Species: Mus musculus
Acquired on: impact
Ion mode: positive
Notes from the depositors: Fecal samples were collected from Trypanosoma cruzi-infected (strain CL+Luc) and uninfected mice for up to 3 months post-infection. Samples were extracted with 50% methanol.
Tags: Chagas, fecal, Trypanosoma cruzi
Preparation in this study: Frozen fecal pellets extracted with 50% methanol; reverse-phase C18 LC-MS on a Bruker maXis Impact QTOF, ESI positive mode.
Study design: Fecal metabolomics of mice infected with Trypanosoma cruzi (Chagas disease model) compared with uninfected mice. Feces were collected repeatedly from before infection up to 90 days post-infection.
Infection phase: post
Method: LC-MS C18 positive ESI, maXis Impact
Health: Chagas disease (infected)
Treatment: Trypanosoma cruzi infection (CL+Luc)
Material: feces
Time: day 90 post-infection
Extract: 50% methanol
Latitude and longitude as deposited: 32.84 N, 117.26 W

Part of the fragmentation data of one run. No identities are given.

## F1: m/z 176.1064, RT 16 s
   mass/charge            int
        70.072            999
        84.086             90
        87.050             99
        98.065            255
       113.076            458
       114.060             56
       115.093             58
       116.074            127
       158.084             60
       159.081            156

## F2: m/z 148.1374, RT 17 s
   mass/charge            int
        84.050            787
        84.086            999
        85.093            138
        86.998            411
        96.995            151
       100.117            148
       105.009            380
       123.017            173
       128.024            150
       148.138            532

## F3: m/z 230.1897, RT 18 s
   mass/charge            int
        84.087             95
       100.081            999
       114.097            121
       162.997            182
       163.998             96
       164.994            105
       184.014            136
       189.013            104
       190.993            134
       230.190            109

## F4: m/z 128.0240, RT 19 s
   mass/charge            int
        84.087             74
        84.966            999
        86.998            314
       105.009            273
       113.016             47

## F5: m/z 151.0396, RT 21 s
   mass/charge            int
        68.989            305
        82.020            189
        86.998            999
        96.993            199
       100.030            197
       105.008            965
       110.013            273
       123.018            384
       128.024            580
       146.034            225

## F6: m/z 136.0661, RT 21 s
   mass/charge            int
        77.021             26
        91.061             28
        92.030            203
        93.050             68
        94.044             57
       109.055             43
       119.040            999
       120.042             48
       121.042             48
       136.067            521

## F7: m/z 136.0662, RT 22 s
   mass/charge            int
        92.029            232
        93.050             31
        94.045             73
       109.054             47
       110.041             35
       119.040            999
       120.043             86
       121.044             49
       136.066            508

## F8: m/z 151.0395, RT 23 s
   mass/charge            int
        68.988            288
        82.020            177
        86.998            985
        96.993            195
       100.029            180
       105.008            999
       110.014            224
       123.018            372
       128.023            516
       146.035            185

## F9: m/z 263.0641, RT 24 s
   mass/charge            int
       129.008            329
       131.023            220
       147.018            346
       155.022            271
       162.997            268
       172.984            312
       173.033            274
       190.993            999
       191.993            211
       218.987            288

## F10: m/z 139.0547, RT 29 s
   mass/charge            int
        93.050            999
        94.050            110
        95.066            126
       103.058             80
       110.039            249
       119.039            208
       120.044             87
       121.044            604
       137.051            313
       139.054            176

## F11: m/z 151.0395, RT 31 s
   mass/charge            int
        68.988            324
        86.998            999
        96.993            248
       100.030            282
       105.008            886
       106.009            180
       110.039            248
       123.018            358
       128.024            541
       146.035            237

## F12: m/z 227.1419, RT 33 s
   mass/charge            int
       100.081            319
       105.010            156
       135.097            360
       136.103            213
       149.111            407
       174.989            169
       187.010            129
       205.024            186
       209.132            185
       227.142            999

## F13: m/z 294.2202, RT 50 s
   mass/charge            int
        72.087             90
       107.054            348
       112.117             31
       149.065             69
       196.052             33
       206.121            999
       207.123            121
       222.026             30
       252.013             29
       277.192            101

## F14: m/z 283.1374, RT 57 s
   mass/charge            int
       118.070            229
       120.085            129
       121.073            124
       132.085            166
       144.086            321
       146.064            999
       159.095            280
       170.064            113
       188.074            865
       236.188            121

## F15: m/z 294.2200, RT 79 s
   mass/charge            int
        72.086             95
       107.054            595
       120.084            184
       147.048            133
       149.066            120
       203.999            222
       206.122            999
       222.013            314
       240.021            110
       277.193            130

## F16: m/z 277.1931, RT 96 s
   mass/charge            int
       107.056             59
       198.934            119
       213.927             61
       216.944            158
       217.943             54
       234.954            999
       235.954            161
       236.954             82
       252.964            291
       253.964             42

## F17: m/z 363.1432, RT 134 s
   mass/charge            int
        86.041            165
       111.060             77
       176.072             64
       232.111             79
       260.107            270
       261.109             68
       278.115            472
       304.097            999
       305.104             72
       337.207            139

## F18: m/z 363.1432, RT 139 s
   mass/charge            int
        86.040            176
       150.058             51
       176.073             65
       232.110             60
       260.107            352
       278.117            381
       279.122             94
       304.095            999
       305.097            124
       337.204             48

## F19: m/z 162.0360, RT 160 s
   mass/charge            int
        89.044            387
       105.051             41
       106.070             43
       107.054            127
       116.054            999
       117.060            108
       133.057             79
       134.064            363
       144.049            656
       145.054             85

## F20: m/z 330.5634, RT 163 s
   mass/charge            int
       162.059            999
       163.062             93
       202.021             87
       210.048             75
       220.031             88
       238.042            129
       246.011             73
       256.052            124
       264.021            185
       282.031            393

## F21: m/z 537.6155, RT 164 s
   mass/charge            int
       162.059            999
       163.062            107
       190.053            300
       208.064            558
       246.010             83
       264.021            196
       282.031            440
       453.062            720
       454.065            175
       471.072            241

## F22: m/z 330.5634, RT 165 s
   mass/charge            int
       162.059            999
       163.062             91
       202.021             75
       210.047             77
       220.032             95
       238.042            144
       246.011             68
       256.052            118
       264.021            169
       282.031            357

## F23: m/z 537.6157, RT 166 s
   mass/charge            int
       162.059            999
       163.063            103
       190.053            322
       208.064            527
       246.011             80
       264.021            215
       282.031            470
       453.062            675
       454.066            153
       471.073            212

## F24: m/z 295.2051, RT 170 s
   mass/charge            int
       102.096             96
       107.054            788
       149.065            109
       162.059            248
       206.121            999
       207.124             91
       252.049            133
       278.178            657
       279.181             76
       282.033             89

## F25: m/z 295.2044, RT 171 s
   mass/charge            int
       102.097            110
       107.054            848
       130.127             67
       149.064             99
       162.060            144
       206.122            999
       207.125            116
       278.179            597
       279.182             93
       295.205             70

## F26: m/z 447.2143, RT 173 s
   mass/charge            int
       145.033            319
       146.035             27
       148.056             28
       149.064             38
       162.059             50
       175.043             89
       177.059            999
       178.063            142
       311.095             78
       359.115             52

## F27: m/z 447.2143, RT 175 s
   mass/charge            int
       130.091             40
       145.033            330
       146.035             36
       147.050             35
       149.064             37
       162.059             57
       175.044             90
       177.058            999
       178.062            126
       311.096             82

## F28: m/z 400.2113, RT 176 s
   mass/charge            int
        84.087            118
       110.076            555
       156.081            233
       162.060            167
       202.109            349
       336.199            153
       354.204            985
       355.211            189
       398.190            142
       400.210            999

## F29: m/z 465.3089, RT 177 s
   mass/charge            int
       100.080            461
       130.092            351
       162.060            122
       171.153            383
       201.162            210
       206.121             93
       220.136             86
       239.114             86
       349.214            163
       465.308            999

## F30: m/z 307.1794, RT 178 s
   mass/charge            int
        70.072            999
        84.087            148
       107.055            141
       112.092            726
       137.064            309
       146.031            187
       170.101            230
       203.038            294
       221.048            287
       307.178            221
